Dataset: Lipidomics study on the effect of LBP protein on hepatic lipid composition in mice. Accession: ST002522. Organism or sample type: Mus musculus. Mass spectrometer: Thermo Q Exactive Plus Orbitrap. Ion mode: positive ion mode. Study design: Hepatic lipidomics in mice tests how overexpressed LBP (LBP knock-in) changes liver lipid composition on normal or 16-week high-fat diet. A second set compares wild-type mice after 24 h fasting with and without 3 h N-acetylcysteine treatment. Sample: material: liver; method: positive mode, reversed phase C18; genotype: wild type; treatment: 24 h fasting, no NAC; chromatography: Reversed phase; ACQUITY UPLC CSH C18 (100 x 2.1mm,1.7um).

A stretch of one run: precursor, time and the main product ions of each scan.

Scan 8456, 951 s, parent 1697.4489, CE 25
    573.4863[100]
    599.5026[85]
    575.5023[41]
    571.4711[37]
    547.4711[34]
    81.0703[12]
    95.0859[11]
    263.2365[10]
    601.5192[10]
    109.1014[7]
    337.2729[7]
    549.4873[7]
    853.7264[7]
    123.1169[7]
    545.4563[6]
    121.1012[6]
    135.1166[5]
    83.0860[4]
    245.2254[4]

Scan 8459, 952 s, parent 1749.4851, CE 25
    599.5021[100]
    573.4864[35]
    263.2364[7]
    81.0703[7]
    95.0859[7]
    601.5178[6]
    879.7424[5]
    337.2729[4]
    109.1013[4]

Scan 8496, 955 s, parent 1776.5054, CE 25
    599.5022[100]
    600.5058[53]
    601.5180[24]
    597.4873[22]
    598.4908[13]
    602.5216[13]
    95.0859[11]
    81.0703[11]
    263.2363[9]
    576.5056[9]
    109.1014[8]
    575.5016[8]
    880.7456[7]
    879.7424[7]
    121.1012[6]
    261.2208[6]
    123.1169[5]
    337.2730[5]
    135.1167[5]
    577.5083[4]
    93.0702[4]

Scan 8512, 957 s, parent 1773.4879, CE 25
    575.5016[100]
    573.4860[20]
    597.4867[19]
    647.5020[18]
    623.5023[16]
    81.0703[12]
    95.0858[12]
    313.2729[8]
    109.1012[7]
    599.5027[6]
    311.2351[6]
    337.2726[6]
    121.1011[6]
    263.2362[5]
    123.1167[5]
    93.0702[5]
    83.0859[5]
    293.2253[5]
    239.2361[4]
    133.1009[4]
    135.1166[4]

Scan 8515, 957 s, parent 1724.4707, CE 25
    575.5020[100]
    573.4864[61]
    597.4869[59]
    576.5054[51]
    598.4905[32]
    574.4896[30]
    599.5027[23]
    261.2206[20]
    95.0858[18]
    81.0703[17]
    243.2103[15]
    313.2727[15]
    163.1479[11]
    337.2726[11]
    121.1013[11]
    600.5052[11]
    109.1012[10]
    263.2365[10]
    135.1165[8]
    93.0701[8]
    123.1167[8]
    601.5171[7]
    107.0857[7]
    571.4695[7]
    149.1321[7]
    853.7271[6]
    854.7314[6]
    83.0858[6]
    245.2261[5]
    147.1165[5]
    161.1322[5]
    239.2358[5]
    85.1017[5]
    602.5195[5]
    177.1638[5]
    97.1013[4]

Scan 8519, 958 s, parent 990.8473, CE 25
    88.1124[100]

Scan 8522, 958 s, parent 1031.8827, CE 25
    102.1280[100]
    103.1313[10]

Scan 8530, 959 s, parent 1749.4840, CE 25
    599.5027[100]
    575.5024[81]
    597.4871[78]
    601.5184[68]
    600.5063[54]
    576.5060[41]
    573.4868[40]
    598.4908[40]
    602.5217[37]
    261.2208[27]
    95.0859[27]
    81.0704[25]
    243.2103[25]
    337.2730[25]
    163.1479[22]
    574.4905[19]
    121.1012[16]
    263.2364[16]
    109.1013[15]
    93.0702[14]
    313.2730[14]
    135.1167[12]
    339.2887[12]
    123.1169[11]
    107.0857[11]
    177.1636[9]
    83.0860[9]
    149.1324[9]
    880.7461[8]
    161.1322[8]
    879.7414[8]
    79.0547[8]
    147.1167[7]
    133.1009[7]
    97.1015[7]
    245.2263[6]

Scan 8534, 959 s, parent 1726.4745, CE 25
    576.5054[100]
    575.5005[92]
    577.5094[52]
    598.4908[49]
    574.4902[45]
    573.4868[33]
    599.4953[32]
    597.4875[32]
    81.0704[21]
    95.0859[19]
    243.2103[19]
    261.2206[18]
    313.2730[17]
    163.1479[17]
    337.2725[13]
    600.5014[13]
    109.1014[12]
    121.1011[11]
    93.0702[11]
    314.2771[10]
    262.2242[10]
    244.2134[10]
    338.2762[9]
    578.5138[9]
    107.0858[8]
    83.0860[8]
    263.2360[7]
    123.1165[7]
    135.1166[7]
    177.1640[7]
    79.0548[7]
    854.7342[6]
    164.1512[6]
    855.7321[5]
    149.1323[5]
    161.1321[5]

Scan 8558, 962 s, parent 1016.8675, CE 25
    88.1124[100]

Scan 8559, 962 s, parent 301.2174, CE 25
    301.2162[100]
    183.6032[43]
    79.4921[40]
    110.9497[39]
    98.2833[35]
    85.3344[31]

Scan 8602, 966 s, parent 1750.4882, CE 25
    575.5024[100]
    576.5059[51]
    599.5034[23]
    597.4868[21]
    573.4870[19]
    313.2738[19]
    203.1792[18]
    95.0859[18]
    549.4872[16]
    337.2730[15]
    81.0703[15]
    623.5016[14]
    287.2358[14]
    577.5178[12]
    269.2254[12]
    600.5073[12]
    598.4906[11]
    109.1014[10]
    601.5184[9]
    571.4708[9]
    574.4903[9]
    121.1012[8]
    624.5076[8]
    550.4901[8]
    133.1010[8]
    625.5206[8]
    123.1167[7]
    263.2366[7]
    83.0859[7]
    239.2364[7]
    119.0857[7]
    93.0701[7]
    603.5333[7]
    163.1476[7]
    135.1168[6]
    161.1325[6]

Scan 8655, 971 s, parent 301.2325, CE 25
    97.1007[100]
    88.0714[97]

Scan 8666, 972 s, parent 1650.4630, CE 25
    575.5023[100]
    547.4713[69]
    549.4865[63]
    576.5056[53]
    573.4863[51]
    523.4711[45]
    550.4904[34]
    548.4748[34]
    574.4898[27]
    524.4745[20]
    601.5179[15]
    95.0859[14]
    263.2365[11]
    81.0702[11]
    602.5215[10]
    109.1014[7]
    123.1167[7]
    239.2370[5]
    83.0859[5]
    135.1165[4]
    301.2370[4]
    121.1013[4]

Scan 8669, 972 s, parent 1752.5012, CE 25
    575.5024[100]
    576.5056[50]
    601.5185[34]
    599.5029[30]
    573.4869[21]
    602.5221[16]
    600.5063[16]
    95.0859[16]
    623.5020[16]
    81.0703[16]
    577.5178[14]
    203.1790[12]
    313.2746[11]
    574.4892[11]
    109.1014[10]
    549.4863[10]
    624.5070[9]
    337.2732[9]
    263.2365[9]
    287.2363[9]
    121.1011[8]
    269.2255[8]
    123.1169[7]
    578.5223[7]
    135.1167[7]
    339.2886[6]
    133.1012[6]
    83.0860[6]
    119.0857[5]
    625.5176[5]
    239.2363[5]
    97.1014[5]
    201.1635[5]
    93.0703[5]
    550.4882[5]
    91.0545[5]

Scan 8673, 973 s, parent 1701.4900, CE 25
    575.5021[100]
    576.5055[53]
    573.4866[43]
    599.5027[35]
    549.4867[32]
    574.4897[24]
    601.5185[23]
    600.5063[20]
    550.4901[14]
    602.5217[13]
    95.0858[11]
    263.2365[10]
    81.0703[10]
    547.4711[8]
    109.1013[7]
    123.1168[6]
    83.0860[5]
    121.1012[5]
    548.4739[4]

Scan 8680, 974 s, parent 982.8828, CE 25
    102.1279[100]

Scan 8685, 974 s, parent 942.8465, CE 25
    88.1124[100]

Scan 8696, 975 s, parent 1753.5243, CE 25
    601.5179[100]
    599.5024[98]
    575.5023[80]
    600.5060[54]
    602.5213[53]
    576.5056[39]
    263.2364[16]
    95.0858[15]
    81.0703[14]
    109.1013[10]
    123.1168[8]
    121.1012[6]
    245.2259[6]
    83.0859[6]
    881.7573[5]
    882.7612[5]
    337.2729[5]
    135.1167[5]
    97.1014[4]
    265.2521[4]
    137.1323[4]
    149.1323[4]

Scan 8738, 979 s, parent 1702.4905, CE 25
    575.5023[100]
    599.5029[52]
    576.5057[50]
    573.4866[47]
    600.5068[29]
    574.4902[25]
    549.4866[21]
    577.5172[18]
    551.5026[15]
    601.5189[13]
    95.0859[13]
    81.0703[11]
    550.4905[10]
    263.2361[10]
    313.2737[10]
    578.5222[9]
    547.4710[9]
    109.1013[9]
    261.2205[7]
    602.5205[7]
    552.5064[7]
    123.1166[6]
    239.2359[6]
    83.0861[6]
    121.1012[6]
    163.1479[6]
    243.2097[4]
    856.7487[4]
    135.1165[4]
    855.7495[4]

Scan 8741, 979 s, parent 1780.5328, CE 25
    601.5174[100]
    599.5024[63]
    602.5211[54]
    575.5022[53]
    625.5172[40]
    600.5059[40]
    576.5054[36]
    577.5159[31]
    578.5209[29]
    95.0858[23]
    626.5212[22]
    81.0703[21]
    627.5336[19]
    109.1013[15]
    579.5244[13]
    603.5328[12]
    121.1011[11]
    263.2362[11]
    628.5369[11]
    123.1168[10]
    135.1166[9]
    83.0859[9]
    339.2886[9]
    93.0702[8]
    289.2516[8]
    265.2516[8]
    163.1478[8]
    624.5068[7]
    97.1014[7]
    149.1321[7]
    107.0856[7]
    313.2737[6]
    604.5374[6]
    650.5212[6]
    573.4865[6]
    623.5025[6]

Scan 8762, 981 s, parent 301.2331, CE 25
    219.9033[100]
    246.1711[88]
    135.1695[81]

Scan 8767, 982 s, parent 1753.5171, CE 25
    599.5023[100]
    575.5022[79]
    601.5179[79]
    577.5177[26]
    603.5339[22]
    95.0858[16]
    81.0703[15]
    573.4869[14]
    625.5186[12]
    263.2363[11]
    339.2885[11]
    109.1013[10]
    261.2207[9]
    121.1012[8]
    163.1478[8]
    243.2102[7]
    313.2729[7]
    123.1168[7]
    83.0869[6]
    135.1167[6]
    265.2521[6]
    881.7572[6]
    337.2729[6]
    93.0702[5]
    107.0857[5]
    149.1323[5]
    97.1014[5]
    245.2257[4]

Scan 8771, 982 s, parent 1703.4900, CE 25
    575.5015[100]
    576.5055[81]
    573.4863[49]
    600.5060[49]
    574.4903[47]
    601.5155[46]
    599.5026[46]
    577.5133[45]
    561.4865[27]
    563.5026[26]
    578.5220[26]
    95.0859[24]
    551.5022[22]
    81.0703[20]
    313.2726[18]
    549.4866[18]
    587.5026[17]
    552.5059[17]
    550.4908[13]
    109.1015[13]
    261.2200[12]
    263.2363[12]
    243.2105[11]
    602.5229[10]
    239.2369[10]
    121.1015[9]
    83.0859[9]
    135.1169[9]
    163.1478[8]
    123.1166[8]
    589.5186[8]
    314.2769[8]
    93.0705[7]
    579.5240[7]
    339.2882[7]
    97.1015[6]

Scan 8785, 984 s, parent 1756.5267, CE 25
    601.5154[100]
    602.5210[75]
    600.5060[73]
    576.5050[63]
    575.5013[56]
    599.5028[54]
    577.5108[41]
    603.5276[41]
    95.0858[23]
    604.5345[23]
    81.0703[22]
    587.5029[20]
    589.5188[20]
    578.5188[19]
    263.2358[15]
    901.7245[13]
    109.1013[12]
    123.1170[11]
    121.1009[11]
    574.4872[10]
    83.0859[10]
    135.1168[10]
    590.5248[9]
    588.5056[8]
    573.4879[8]
    265.2512[8]
    163.1475[8]
    97.1014[7]
    149.1326[7]
    877.7216[7]
    627.5208[7]
    605.5380[7]
    337.2716[7]
    339.2887[6]
    579.5215[6]
    107.0857[6]

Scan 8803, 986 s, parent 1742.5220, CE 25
    575.5022[100]
    599.5025[84]
    601.5185[73]
    589.5183[58]
    576.5054[50]
    600.5059[46]
    587.5026[46]
    602.5213[39]
    577.5175[38]
    95.0858[30]
    590.5221[29]
    81.0703[25]
    563.5012[24]
    588.5053[22]
    625.5184[21]
    561.4867[19]
    109.1013[19]
    263.2359[18]
    578.5211[17]
    121.1012[13]
    573.4884[13]
    564.5056[12]
    123.1167[12]
    626.5212[12]
    83.0859[12]
    313.2749[12]
    135.1167[11]
    97.1013[10]
    603.5334[10]
    339.2884[9]
    562.4899[9]
    337.2733[8]
    163.1478[8]
    265.2523[8]
    239.2360[8]
    245.2255[8]

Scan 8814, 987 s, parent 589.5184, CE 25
    589.5124[100]
    95.0859[24]
    81.0704[20]
    109.1013[13]
    83.0860[10]
    123.1169[9]
    97.1015[8]
    85.1016[7]
    263.2364[6]
    121.1012[6]
    137.1324[5]
    253.2520[4]
    135.1166[4]
    93.0702[4]
    107.0857[3]
    149.1323[3]
    111.1169[3]
    79.0547[3]
    133.1012[2]
    163.1478[2]
    161.1324[2]
    245.2259[2]
    175.1477[2]
    151.1479[2]
    147.1165[2]
    119.0854[2]
    91.0546[2]
    319.2621[1]
    105.0702[1]
    265.2518[1]
    251.2374[1]
    165.1637[1]
    99.0807[1]
    327.2886[1]

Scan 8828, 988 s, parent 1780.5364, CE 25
    577.5175[100]
    578.5212[47]
    625.5182[31]
    599.5025[27]
    203.1791[23]
    339.2885[19]
    287.2361[19]
    626.5215[18]
    313.2745[18]
    269.2257[16]
    95.0858[15]
    600.5060[14]
    81.0703[12]
    575.5024[12]
    603.5338[10]
    601.5185[9]
    109.1013[9]
    121.1012[9]
    551.5013[8]
    265.2519[8]
    83.0859[7]
    133.1010[7]
    119.0855[7]
    135.1167[6]
    91.0546[6]
    576.5064[6]
    604.5372[6]
    97.1014[6]
    131.0854[5]
    239.2364[5]
    105.0700[5]
    123.1167[5]
    602.5217[5]
    189.1635[5]
    93.0702[5]
    340.2917[4]

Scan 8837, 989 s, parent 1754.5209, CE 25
    577.5175[100]
    599.5022[63]
    575.5021[50]
    578.5212[49]
    551.5023[35]
    600.5058[34]
    313.2731[28]
    203.1790[27]
    576.5059[24]
    625.5183[23]
    287.2361[23]
    95.0858[19]
    269.2256[19]
    339.2884[18]
    552.5055[16]
    81.0703[16]
    626.5219[13]
    109.1012[11]
    601.5182[11]
    121.1011[10]
    83.0859[9]
    119.0855[9]
    133.1009[9]
    239.2361[8]
    123.1168[8]
    573.4871[7]
    135.1168[7]
    265.2517[7]
    105.0701[6]
    97.1013[6]
    85.1015[6]
    91.0545[6]
    602.5204[6]
    93.0703[6]
    314.2770[6]
    189.1633[5]

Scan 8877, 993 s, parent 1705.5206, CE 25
    575.5020[100]
    576.5052[52]
    577.5175[46]
    601.5180[44]
    602.5213[25]
    578.5211[23]
    551.5023[19]
    549.4873[10]
    552.5054[9]
    95.0858[9]
    81.0703[7]
    263.2362[6]
    109.1013[6]
    239.2362[5]
    550.4899[5]
    603.5336[5]
    83.0859[4]
    265.2522[4]

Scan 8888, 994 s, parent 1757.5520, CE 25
    601.5177[100]
    602.5210[53]
    603.5334[34]
    575.5022[30]
    577.5176[26]
    604.5368[18]
    576.5055[14]
    578.5212[13]
    95.0858[8]
    265.2518[7]
    81.0703[7]
    263.2363[6]
    109.1013[5]
    83.0859[4]

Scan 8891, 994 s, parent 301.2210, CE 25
    125.0060[100]
    219.8505[89]
    144.9019[85]

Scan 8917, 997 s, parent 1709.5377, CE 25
    576.5055[100]
    577.5109[98]
    578.5174[64]
    575.5021[55]
    602.5222[45]
    603.5255[38]
    579.5229[36]
    552.5052[26]
    601.5184[22]
    551.4988[19]
    553.5082[18]
    604.5275[15]
    95.0859[13]
    580.5270[11]
    81.0703[10]
    109.1013[8]
    263.2363[7]
    123.1169[6]
    83.0860[6]
    554.5099[6]
    239.2361[6]
    97.1012[5]
    879.7468[5]
    605.5336[4]
    313.2731[4]

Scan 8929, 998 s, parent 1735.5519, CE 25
    577.5121[100]
    578.5187[87]
    602.5214[85]
    576.5054[84]
    603.5254[73]
    579.5243[55]
    601.5180[47]
    575.5022[46]
    604.5306[37]
    580.5277[20]
    95.0858[17]
    605.5390[15]
    81.0703[15]
    109.1011[10]
    83.0859[9]
    263.2365[8]
    123.1170[8]
    265.2508[7]
    97.1014[7]
    264.2399[7]
    239.2360[6]
    121.1011[6]
    552.5043[5]
    135.1169[5]
    266.2548[4]

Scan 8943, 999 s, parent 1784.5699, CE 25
    601.5182[100]
    603.5336[72]
    602.5215[54]
    604.5372[39]
    627.5339[38]
    577.5177[29]
    628.5374[21]
    575.5026[21]
    599.5030[20]
    95.0858[16]
    578.5215[15]
    81.0703[13]
    629.5500[11]
    265.2520[11]
    109.1013[10]
    600.5066[10]
    576.5061[10]
    263.2363[9]
    121.1011[8]
    339.2886[7]
    135.1167[7]
    83.0860[7]
    289.2517[7]
    97.1015[6]
    123.1168[6]
    630.5528[6]
    149.1322[5]
    93.0702[4]
    163.1477[4]

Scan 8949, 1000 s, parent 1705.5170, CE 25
    575.5020[100]
    601.5174[46]
    577.5173[44]
    551.5022[25]
    95.0858[7]
    81.0703[5]
    549.4868[5]
    263.2364[5]
    109.1013[4]
    239.2364[4]

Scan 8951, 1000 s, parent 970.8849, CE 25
    88.1125[100]

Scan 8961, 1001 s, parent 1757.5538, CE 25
    601.5178[100]
    603.5333[41]
    575.5023[40]
    577.5176[39]
    95.0858[9]
    627.5338[8]
    81.0703[7]
    599.5027[7]
    265.2519[6]
    263.2363[6]
    109.1013[5]
    339.2882[4]

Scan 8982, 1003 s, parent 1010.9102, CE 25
    102.1279[100]

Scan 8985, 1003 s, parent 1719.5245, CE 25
    575.5023[100]
    577.5176[81]
    601.5182[78]
    563.5021[50]
    576.5056[49]
    589.5181[44]
    578.5214[42]
    602.5217[42]
    603.5341[25]
    590.5217[25]
    564.5052[24]
    95.0858[17]
    604.5378[14]
    81.0703[13]
    109.1013[11]
    591.5333[10]
    265.2518[9]
    551.5029[9]
    565.5167[9]
    263.2360[9]
    83.0859[8]
    97.1014[7]
    123.1168[6]
    239.2361[6]
    121.1011[6]
    592.5375[6]
    135.1166[6]
    566.5226[5]
    313.2726[5]
    339.2887[4]
    552.5069[4]
